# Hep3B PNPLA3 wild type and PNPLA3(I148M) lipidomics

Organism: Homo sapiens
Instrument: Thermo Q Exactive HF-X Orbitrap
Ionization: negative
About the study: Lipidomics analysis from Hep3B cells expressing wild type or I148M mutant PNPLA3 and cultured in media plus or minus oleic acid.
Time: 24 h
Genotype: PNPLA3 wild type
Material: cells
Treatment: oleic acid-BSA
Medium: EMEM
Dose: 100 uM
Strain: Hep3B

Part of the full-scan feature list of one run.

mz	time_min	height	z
694.6347	17.49	1.1e5	-
214.3799	17.49	5.3e4	-
764.6054	17.49	4.6e4	-
870.7042	17.51	1.2e5	-
1046.7730	17.58	4.9e4	1
723.6256	17.58	4.2e4	-
706.6360	17.60	4.0e5	1
774.6228	17.60	3.2e5	1
852.6489	17.61	1.4e5	1
814.6355	17.61	9.3e4	1
758.6079	17.63	9.9e4	1
314.1123	17.63	5.7e4	-
784.6231	17.64	1.4e5	1
674.6455	17.64	1.0e5	1
710.6221	17.66	2.8e5	1
737.6419	17.66	2.3e5	1
834.6285	17.66	7.6e4	1
1086.7825	17.66	5.0e4	1
900.7189	17.66	4.6e4	-
866.6649	17.67	1.4e5	1
652.6254	17.69	4.2e5	1
720.6136	17.69	3.2e5	1
642.5963	17.69	4.8e4	-
762.6273	17.70	3.5e5	1
747.6151	17.70	1.6e5	-
1085.7804	17.70	6.0e4	-
750.6240	17.73	1.4e5	1
682.6365	17.73	1.4e5	1
985.7484	17.75	7.0e4	1
719.5864	17.77	1.0e5	-
786.6388	17.78	8.7e4	-
1105.7667	17.81	1.2e5	-
1079.7532	17.81	4.7e4	1
787.6420	17.83	4.9e4	-
668.6126	17.84	6.3e4	-
747.6295	17.86	3.0e5	1
854.6647	17.86	1.6e5	1
236.9300	17.86	1.3e5	-
204.9399	17.86	1.3e5	-
1334.2438	17.86	1.1e5	1
694.9708	17.86	9.0e4	-
514.8930	17.86	8.0e4	-
280.9829	17.86	6.4e4	-
689.3330	17.86	6.2e4	-
700.0009	17.86	5.5e4	-
584.5328	17.86	5.1e4	-
302.8307	17.86	5.1e4	-
941.6956	17.86	5.1e4	-
536.8842	17.86	4.5e4	-
728.6029	17.86	4.4e4	-
780.6719	17.87	1.4e5	1
214.3766	17.87	1.2e5	-
1344.2723	17.87	1.0e5	-
446.9056	17.87	1.0e5	-
230.9313	17.87	8.9e4	-
400.9094	17.87	7.0e4	-
402.9846	17.87	4.8e4	-
203.9406	17.87	4.6e4	-
884.7204	17.89	3.0e5	-
524.5128	17.89	8.1e4	-
582.8807	17.89	7.0e4	-
477.1612	17.89	6.2e4	-
604.8716	17.89	4.8e4	-
202.9391	17.90	7.2e4	-
1393.9138	17.90	6.9e4	1
873.7075	17.92	3.4e5	1
682.6370	17.92	6.2e4	-
952.7065	17.92	5.6e4	-
348.9541	17.95	5.1e4	-
248.8898	17.97	4.4e4	-
843.5928	17.98	1.0e5	1
722.6664	17.98	5.0e4	-
802.6329	18.03	7.2e4	1
875.7142	18.03	6.9e4	-
770.5742	18.03	5.5e4	1
721.5863	18.03	4.4e4	-
896.6356	18.04	9.1e4	1
788.6395	18.06	1.5e5	1
720.6515	18.06	1.5e5	1
234.9292	18.07	8.3e4	-
708.6519	18.09	2.3e5	-
776.6391	18.09	1.7e5	-
1039.9030	18.09	5.6e4	1
720.5901	18.09	4.8e4	-
1343.9008	18.11	1.5e5	1
734.6291	18.14	7.8e4	-
696.6517	18.15	2.5e5	1
764.6396	18.15	1.9e5	1
666.6411	18.15	1.3e5	1
656.8856	18.15	4.5e4	-
1391.8984	18.17	9.2e4	1
684.4560	18.17	4.8e4	2
1420.9355	18.22	1.1e5	-
275.0763	18.22	4.9e4	-
859.5880	18.26	2.0e5	-
1417.9148	18.28	2.2e5	1
737.5805	18.28	9.5e4	-
742.6315	18.28	6.6e4	-
776.6390	18.29	3.7e5	1
762.6005	18.29	2.3e5	-
698.6234	18.29	7.1e4	1
1485.9016	18.29	7.0e4	1
697.4635	18.31	7.6e4	2
696.6517	18.35	2.1e5	1
1445.9445	18.35	1.9e5	1
764.6397	18.35	9.2e4	1
249.0312	18.35	5.6e4	-
763.6039	18.37	1.1e5	-
710.4713	18.38	7.6e4	2
706.6727	18.40	1.2e5	1
1443.9299	18.41	2.1e5	1
1065.8104	18.41	8.9e4	1
1511.9172	18.41	7.0e4	1
1579.9035	18.41	4.6e4	1
942.7181	18.43	9.7e4	1
1472.9660	18.44	1.1e5	-
1039.7951	18.46	3.1e5	1
1383.9324	18.46	1.4e5	1
1107.7830	18.46	4.2e4	-
520.9100	18.47	2.7e5	1
887.7225	18.47	2.5e5	1
820.7397	18.47	9.6e4	1
1013.7793	18.47	6.9e4	1
248.9483	18.47	4.9e4	-
249.0352	18.47	4.8e4	-
818.7253	18.47	4.7e4	-
748.6171	18.47	4.7e4	-
368.9614	18.49	1.3e5	-
248.8899	18.49	5.7e4	-
210.8836	18.49	5.0e4	-
537.5252	18.50	2.4e5	1
757.6467	18.50	4.3e4	-
1469.9445	18.52	1.2e5	1
848.6752	18.52	6.9e4	-
595.5674	18.52	5.1e4	-
846.7558	18.53	5.0e4	1
1409.9494	18.55	2.0e5	1
248.8852	18.55	4.4e4	-
723.4786	18.55	4.2e4	2
748.6456	18.56	2.6e5	1
1345.9155	18.56	1.0e5	1
874.6921	18.58	6.3e4	-
916.7023	18.62	1.1e5	-
1393.9133	18.62	9.0e4	1
790.6548	18.64	3.0e5	1
712.6374	18.64	7.6e4	-
1461.9047	18.65	5.1e4	-
1497.9716	18.65	5.0e4	1
739.6586	18.65	4.7e4	-
1435.9696	18.66	1.1e5	1
1374.9424	18.66	7.7e4	-
698.4715	18.68	1.1e5	2
917.7052	18.68	7.5e4	-
890.6858	18.68	7.4e4	1
1487.9180	18.69	1.1e5	1
1556.9088	18.69	5.6e4	-
1419.9300	18.71	3.6e5	1
248.9482	18.73	4.7e4	-
715.6129	18.74	8.7e4	-
1555.9041	18.74	5.6e4	-
1011.8109	18.76	5.7e4	1
711.4795	18.77	1.6e5	2
1513.9322	18.78	1.8e5	1
846.7559	18.78	1.7e5	1
820.7405	18.78	9.4e4	1
1581.9199	18.78	8.8e4	1
914.7436	18.78	4.6e4	-
1649.9060	18.78	4.3e4	1
1474.9810	18.80	2.1e5	-
834.7557	18.80	1.5e5	1
473.2824	18.80	1.0e5	-
214.3763	18.80	6.3e4	-
861.5926	18.80	4.9e4	-
1495.9591	18.80	4.4e4	1
1507.9150	18.81	4.2e4	1
839.6186	18.83	6.8e4	-
860.5918	18.84	1.2e5	-
856.6804	18.84	4.8e4	-
1385.9479	18.88	1.4e5	1
1607.9334	18.89	5.7e4	1
748.6184	18.89	5.2e4	-
1471.9612	18.90	3.2e5	1
1539.9484	18.90	1.2e5	1
724.4866	18.90	1.1e5	2
724.6842	18.90	4.5e4	-
1411.9640	18.93	3.0e5	1
1434.9488	18.93	4.7e4	-
249.0323	18.95	5.3e4	-
735.5817	18.96	2.3e5	-
551.5409	18.98	2.0e5	-
1498.9797	18.98	6.0e4	-
1433.9437	18.98	4.8e4	-
736.5849	19.01	1.3e5	-
1459.9605	19.01	4.5e4	1
1437.9811	19.02	2.7e5	1
1476.9972	19.02	2.2e5	-
520.9099	19.05	3.4e5	1
699.4782	19.05	5.8e4	-
1499.9884	19.05	5.7e4	-
1396.9331	19.07	5.6e4	-
